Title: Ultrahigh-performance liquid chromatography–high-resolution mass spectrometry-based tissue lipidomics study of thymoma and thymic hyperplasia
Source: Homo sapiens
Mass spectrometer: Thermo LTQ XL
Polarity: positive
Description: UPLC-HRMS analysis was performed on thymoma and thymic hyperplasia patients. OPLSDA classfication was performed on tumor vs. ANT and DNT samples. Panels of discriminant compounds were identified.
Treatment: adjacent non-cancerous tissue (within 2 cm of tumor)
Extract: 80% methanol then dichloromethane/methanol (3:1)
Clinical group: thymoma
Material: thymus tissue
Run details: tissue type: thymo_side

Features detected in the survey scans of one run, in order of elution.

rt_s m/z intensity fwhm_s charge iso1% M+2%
493 764.595 9.0e3 14 - - -
493 761.652 7.7e3 16 - - -
493 331.340 3.1e3 8 - - -
493 429.342 2.9e3 8 - - -
494 760.537 2.0e4 14 1 49 -
494 760.516 1.6e4 13 1 44 -
494 768.552 1.5e4 13 - - -
494 199.972 1.0e4 22 - - -
494 761.633 9.9e3 6 - - -
494 399.770 9.4e3 18 2 57 -
494 761.503 6.2e3 10 - - -
494 760.827 5.6e3 10 - - -
494 339.336 4.1e3 6 - - -
494 815.560 4.0e3 24 - - -
494 573.446 3.9e3 30 - - -
494 760.412 3.8e3 4 3 154 -
494 905.597 3.5e3 5 - - -
494 1001.789 3.4e3 5 - - -
494 198.181 3.3e3 28 - - -
495 794.559 1.9e4 11 - - -
495 609.591 5.2e3 11 - - -
495 383.335 5.1e3 38 - - -
495 380.316 3.6e3 17 - - -
495 144.065 3.5e3 10 - - -
495 121.124 3.0e3 12 - - -
496 760.554 4.0e4 14 1 45 17
496 564.534 4.0e4 10 1 32 -
496 782.566 3.7e4 17 1 45 -
496 760.441 8.8e3 8 - - -
496 760.701 8.3e3 15 - - -
496 844.535 7.2e3 15 1 53 -
496 760.416 5.1e3 7 3 150 -
496 193.974 4.9e3 15 - - -
496 828.560 3.9e3 7 - - -
496 701.412 3.0e3 13 - - -
497 761.614 2.3e4 19 1 35 -
497 769.555 8.8e3 13 - - -
497 848.556 5.7e3 12 1 62 -
497 768.605 5.2e3 8 - - -
497 772.610 4.9e3 10 - - -
497 738.583 4.6e3 14 - - -
497 761.471 4.1e3 8 - - -
497 229.200 3.6e3 9 - - -
497 432.237 2.9e3 32 - - -
497 190.149 1.1e4 17 - - -
497 338.330 8.1e3 16 1 37 -
497 798.539 8.0e3 13 - - -
497 876.552 8.0e3 16 - - -
497 799.876 5.7e3 65 - - -
497 190.400 5.1e3 16 - - -
497 944.541 4.9e3 15 - - -
497 811.553 3.9e3 9 - - -
497 199.977 3.5e3 16 - - -
497 771.578 3.3e3 10 - - -
497 721.681 3.2e3 11 - - -
498 810.573 2.2e4 11 - - -
498 810.655 7.6e3 12 - - -
498 810.667 6.4e3 15 1 52 -
498 762.570 6.0e3 7 - - -
498 424.778 4.6e3 19 - - -
498 761.452 3.0e3 9 - - -
499 810.635 2.0e4 13 1 49 -
499 810.564 1.5e4 8 - - -
499 768.688 1.2e4 32 - - -
499 760.685 1.0e4 16 - - -
499 760.665 9.5e3 16 - - -
499 760.503 8.4e3 13 - - -
499 760.465 6.6e3 13 - - -
499 428.384 5.9e3 23 - - -
499 966.274 5.5e3 24 - - -
499 760.437 5.3e3 11 - - -
499 916.545 4.8e3 14 - - -
499 166.086 4.2e3 30 - - -
500 198.100 1.3e4 7 - - -
500 171.992 6.7e3 11 - - -
500 429.450 6.2e3 4 - - -
501 761.521 8.1e3 10 - - -
501 280.264 3.4e3 21 - - -
502 662.572 2.2e4 11 1 39 -
502 832.581 1.5e4 10 1 43 -
502 429.394 1.0e4 25 - - -
502 794.570 9.9e3 11 1 64 -
502 757.621 9.3e3 12 1 47 -
502 655.469 6.0e3 11 1 45 -
502 202.653 5.9e3 13 - - -
502 799.869 5.6e3 10 - - -
502 413.381 4.2e3 38 - - -
502 384.935 3.4e3 7 - - -
502 119.089 3.1e3 7 - - -
502 875.574 3.0e3 13 - - -
503 452.482 3.9e4 11 1 22 -
503 199.969 1.2e4 17 - - -
503 738.543 1.2e4 14 1 53 -
503 639.495 8.2e3 12 1 42 -
503 811.569 7.6e3 16 - - -
503 385.338 4.3e3 5 - - -
503 926.574 3.7e3 9 - - -
503 810.706 3.2e3 8 - - -
503 115.086 3.0e3 12 - - -
503 239.147 2.9e3 14 - - -
504 811.631 1.2e4 9 - - -
504 232.050 4.4e3 9 - - -
504 190.106 4.0e3 25 - - -
504 146.117 3.2e3 23 - - -
505 811.579 8.7e3 19 - - -
505 429.461 6.7e3 8 - - -
505 966.274 5.0e3 14 - - -
505 835.820 3.9e3 6 - - -
506 198.098 1.5e4 17 - - -
506 227.165 8.0e3 7 - - -
506 702.544 5.0e3 16 - - -
506 338.320 4.3e3 9 - - -
506 146.081 3.6e3 15 - - -
506 618.416 3.5e3 15 - - -
506 387.357 3.3e3 10 - - -
507 796.619 9.1e3 16 1 69 -
507 151.096 4.4e3 25 - - -
507 355.368 2.9e3 17 - - -
508 273.494 5.9e3 12 - - -
508 445.399 4.3e3 70 - - -
508 796.633 4.0e3 9 - - -
508 769.693 3.9e3 10 - - -
509 608.524 2.1e4 15 - - -
509 384.336 1.6e4 16 - - -
509 735.607 3.9e3 14 - - -
509 401.410 3.8e3 69 - - -
510 735.597 4.0e3 16 - - -
510 241.569 3.0e3 8 - - -
511 362.151 3.1e3 28 - - -
512 111.055 4.2e3 24 - - -
513 199.973 6.2e3 11 - - -
513 757.591 5.0e3 5 - - -
513 286.927 4.0e3 10 - - -
513 819.608 3.1e3 16 - - -
513 735.549 3.0e3 7 - - -
514 782.604 3.5e3 11 - - -
514 428.391 3.2e3 25 - - -
514 158.117 3.1e3 10 - - -
515 384.324 6.1e3 21 - - -
515 760.526 5.1e3 5 - - -
515 734.515 4.9e3 11 - - -
515 324.217 4.5e3 10 - - -
515 734.638 4.1e3 6 - - -
515 338.321 3.7e3 9 - - -
515 429.378 3.2e3 19 - - -
516 734.605 8.8e3 14 - - -
516 267.983 5.3e3 19 - - -
516 231.116 4.8e3 38 - - -
516 124.039 3.7e3 17 - - -
516 360.362 3.6e3 35 - - -
517 756.589 7.1e3 18 - - -
517 818.605 6.8e3 13 - - -
517 161.071 5.2e3 43 - - -
517 862.629 4.3e3 41 - - -
517 384.366 4.1e3 25 - - -
517 171.067 3.9e3 21 - - -
517 734.627 3.7e3 17 - - -
517 180.081 3.7e3 23 - - -
517 284.332 3.3e3 16 - - -
517 471.452 3.0e3 13 - - -
518 178.037 4.9e3 44 - - -
518 212.149 4.8e3 80 - - -
518 131.118 4.1e3 18 - - -
518 537.535 4.0e3 13 - - -
518 734.507 3.8e3 13 - - -
518 105.042 3.8e3 6 - - -
518 738.625 3.5e3 20 - - -
518 296.186 3.4e3 22 - - -
519 734.550 9.7e3 22 - - -
519 429.396 9.2e3 19 - - -
519 275.278 4.9e3 23 - - -
519 618.399 3.2e3 8 - - -
519 241.564 3.1e3 8 - - -
519 762.574 3.0e3 16 - - -
519 129.102 2.9e3 7 - - -
520 198.096 1.3e4 7 - - -
520 429.446 5.3e3 8 - - -
520 146.081 4.5e3 9 - - -
520 692.522 4.5e3 14 - - -
520 142.026 4.4e3 27 - - -
520 966.248 3.7e3 8 - - -
520 181.102 3.0e3 13 - - -
520 312.017 3.0e3 14 - - -
521 384.364 6.7e3 10 - - -
522 787.656 5.6e3 9 - - -
522 187.047 3.9e3 37 - - -
523 786.550 1.6e4 7 1 43 -
523 423.306 1.0e4 94 - - -
523 385.361 3.6e3 25 - - -
524 786.640 3.7e4 16 1 37 18
524 786.559 2.5e4 13 1 27 -
524 760.622 1.5e4 15 - - -
524 786.669 1.2e4 19 - - -
524 815.624 4.5e3 15 - - -
524 117.102 3.3e3 18 - - -
525 786.570 4.0e4 16 1 53 -
525 760.566 1.9e4 12 1 35 -
525 198.099 1.4e4 10 - - -
525 429.416 8.8e3 40 - - -
525 874.574 3.8e3 7 - - -
526 808.580 2.6e4 14 1 52 -
526 824.555 7.3e3 15 - - -
526 902.568 6.9e3 10 - - -
526 429.440 6.7e3 7 - - -
526 870.550 5.4e3 17 1 61 -
526 792.568 4.9e3 10 - - -
526 760.542 4.8e3 8 - - -
526 190.106 4.8e3 7 - - -
526 315.505 3.5e3 10 - - -
526 198.181 3.5e3 24 - - -
526 338.323 3.1e3 10 - - -
526 805.575 3.0e3 11 - - -
527 738.543 3.6e4 12 1 43 -
527 814.621 1.5e4 19 - - -
527 752.559 1.1e4 20 - - -
527 196.653 9.4e3 18 - - -
527 572.441 8.5e3 25 1 42 -
527 412.777 8.0e3 16 2 53 -
527 790.670 7.3e3 18 - - -
527 385.343 5.1e3 11 - - -
527 799.873 5.0e3 17 - - -
527 196.904 4.5e3 16 - - -
527 115.086 3.7e3 11 - - -
527 618.386 3.6e3 10 - - -
527 209.154 3.5e3 35 - - -
528 966.226 4.7e3 10 - - -
528 781.637 4.2e3 76 - - -
528 786.393 3.7e3 13 3 177 -
528 970.555 3.3e3 13 - - -
528 136.061 3.2e3 21 - - -
528 854.574 3.1e3 13 - - -
528 943.565 2.9e3 8 - - -
529 786.574 2.6e4 11 - - -
529 786.496 6.2e3 16 - - -
529 760.627 6.2e3 16 - - -
529 788.578 5.1e3 12 - - -
529 760.640 3.8e3 10 - - -
529 176.107 3.1e3 43 - - -
529 384.382 2.9e3 5 - - -
529 157.133 2.9e3 31 - - -
530 786.709 6.0e3 7 - - -
530 788.568 4.1e3 11 - - -
530 786.439 3.8e3 12 - - -
530 199.976 3.2e3 15 - - -
531 384.333 1.3e4 14 - - -
531 714.542 7.9e3 15 1 54 -
531 338.333 6.9e3 14 - - -
531 764.560 6.3e3 11 - - -
531 764.639 5.0e3 31 1 47 -
531 488.394 3.7e3 32 - - -
531 750.590 3.4e3 8 - - -
532 199.973 9.7e3 6 - - -
532 429.367 4.9e3 20 - - -
532 186.149 4.4e3 17 - - -
532 728.603 3.9e3 10 - - -
532 145.017 3.4e3 32 - - -
532 585.592 3.3e3 4 - - -
532 767.687 2.4e4 34 - - -
532 812.600 1.7e4 17 - - -
532 198.101 1.4e4 17 - - -
532 627.513 6.1e3 9 - - -
532 331.340 4.1e3 12 - - -
532 139.123 3.7e3 19 - - -
532 177.102 2.9e3 15 - - -
533 748.584 2.0e4 14 1 40 -
533 789.667 1.2e4 26 - - -
533 769.693 4.6e3 16 - - -
533 761.625 4.3e3 19 - - -
533 761.564 4.2e3 12 - - -
533 810.644 4.1e3 11 - - -
533 618.370 3.8e3 8 - - -
533 241.553 3.2e3 8 - - -
534 384.335 1.7e4 16 1 26 -
534 199.969 1.0e4 9 - - -
534 787.674 5.5e3 9 - - -
534 339.334 5.2e3 28 - - -
534 810.639 4.9e3 22 - - -
534 734.602 4.2e3 16 - - -
534 413.381 4.1e3 18 - - -
534 384.309 3.9e3 14 - - -
534 639.495 3.0e3 8 - - -
535 686.570 7.5e3 9 1 43 -
535 799.867 5.2e3 39 - - -
535 385.361 4.3e3 40 - - -
535 424.301 4.0e3 12 - - -
535 884.523 3.8e3 13 - - -
535 111.055 3.4e3 41 - - -
535 903.573 3.0e3 16 - - -
536 658.540 3.1e4 12 1 43 -
536 407.332 2.9e4 98 1 12 -
536 790.533 9.7e3 16 1 58 -
536 273.494 5.8e3 29 - - -
536 768.502 4.0e3 11 - - -
536 746.571 3.1e3 8 - - -
536 453.485 2.9e3 6 - - -
536 147.055 2.8e3 12 - - -
537 675.675 7.6e3 61 - - -
537 218.061 5.1e3 13 - - -
537 769.599 3.8e3 8 - - -
537 429.376 3.6e3 12 - - -
538 128.070 3.2e3 29 - - -
539 684.554 9.8e3 16 1 50 -
539 110.060 8.8e3 10 - - -
539 550.627 4.3e3 14 - - -
539 756.589 3.2e3 19 - - -
539 280.264 3.1e3 11 - - -
539 674.570 2.9e3 8 - - -
540 820.620 9.6e3 14 - - -
540 429.395 9.4e3 23 - - -
540 780.634 7.5e3 61 - - -
541 199.971 7.7e3 13 - - -
542 384.365 5.7e3 30 - - -
542 232.050 3.5e3 17 - - -
543 796.619 8.8e3 18 1 54 -
543 821.623 5.4e3 13 - - -
543 190.106 4.4e3 12 - - -
543 180.081 3.9e3 8 - - -
543 385.341 3.8e3 12 - - -
543 385.363 3.4e3 6 - - -
543 287.074 3.2e3 19 - - -
543 384.319 3.0e3 13 - - -
543 284.295 2.8e3 19 - - -
544 429.384 3.9e3 10 - - -
544 516.424 3.4e3 6 - - -
544 685.435 3.0e3 21 - - -
545 733.620 9.5e3 17 1 47 -
545 839.644 3.0e3 10 - - -
545 786.511 3.0e3 9 - - -
546 384.330 6.8e3 22 - - -
546 384.311 3.8e3 36 - - -
546 778.574 2.9e3 6 - - -
547 611.188 3.4e3 14 - - -
547 384.378 3.1e3 7 - - -
548 429.424 4.7e3 6 - - -
549 151.096 3.6e3 20 - - -
550 338.321 3.9e3 35 - - -
551 802.572 4.0e3 10 - - -
552 822.634 3.2e3 15 - - -
554 552.534 8.5e3 12 - - -
554 199.971 7.9e3 6 - - -
554 428.390 3.9e3 11 - - -
554 157.134 2.8e3 8 - - -
555 837.631 3.7e3 7 - - -
555 798.539 3.1e3 14 - - -
556 198.095 1.1e4 9 - - -
556 787.584 7.7e3 23 - - -
556 380.316 3.8e3 29 - - -
556 383.399 2.9e3 17 - - -
557 906.939 6.7e3 13 - - -
557 721.643 5.4e3 49 - - -
557 136.061 4.2e3 8 - - -
557 787.573 4.0e3 10 - - -
557 144.102 3.9e3 14 - - -
557 685.178 3.2e3 7 - - -
557 769.692 3.0e3 10 - - -
558 714.542 1.5e4 12 1 46 -
558 189.097 9.9e3 87 - - -
558 744.608 6.5e3 11 - - -
558 713.234 3.7e3 14 1 62 -
559 688.197 1.5e4 13 1 46 -
559 770.569 1.1e4 23 1 53 -
559 338.332 7.5e3 8 - - -
559 385.339 3.8e3 9 - - -
559 300.202 3.5e3 33 - - -
560 790.558 2.9e4 22 1 46 15
560 768.689 9.6e3 26 - - -
560 429.426 6.5e3 15 - - -
560 786.575 6.3e3 9 - - -
560 766.534 4.6e3 15 - - -
560 176.107 3.5e3 33 - - -
560 786.678 3.4e3 11 - - -
560 744.523 3.2e3 13 - - -
560 744.620 2.9e3 8 - - -
561 748.584 3.6e4 18 1 42 -
561 199.966 8.7e3 14 - - -
561 712.232 8.3e3 9 - - -
561 905.935 7.6e3 16 - - -
561 684.224 5.4e3 10 1 52 -
561 812.661 5.1e3 15 - - -
561 553.538 4.4e3 17 - - -
561 339.337 4.1e3 24 - - -
561 133.105 2.9e3 9 - - -
562 603.500 3.7e3 11 - - -
562 676.679 3.3e3 51 - - -
562 812.567 2.9e3 10 - - -
563 603.515 5.5e3 13 - - -
563 429.368 4.2e3 30 - - -
563 835.601 3.8e3 19 - - -
565 838.631 2.2e4 20 1 44 16
565 384.370 5.6e3 45 - - -
565 745.618 5.5e3 15 - - -
565 130.122 2.9e3 21 - - -
566 198.095 1.1e4 6 - - -
566 812.589 5.7e3 17 1 56 -
567 384.337 1.4e4 20 - - -
567 815.623 1.1e4 17 - - -
567 750.591 4.8e3 17 - - -
567 151.061 4.2e3 46 - - -
567 790.534 4.1e3 12 - - -
567 174.055 3.9e3 32 - - -
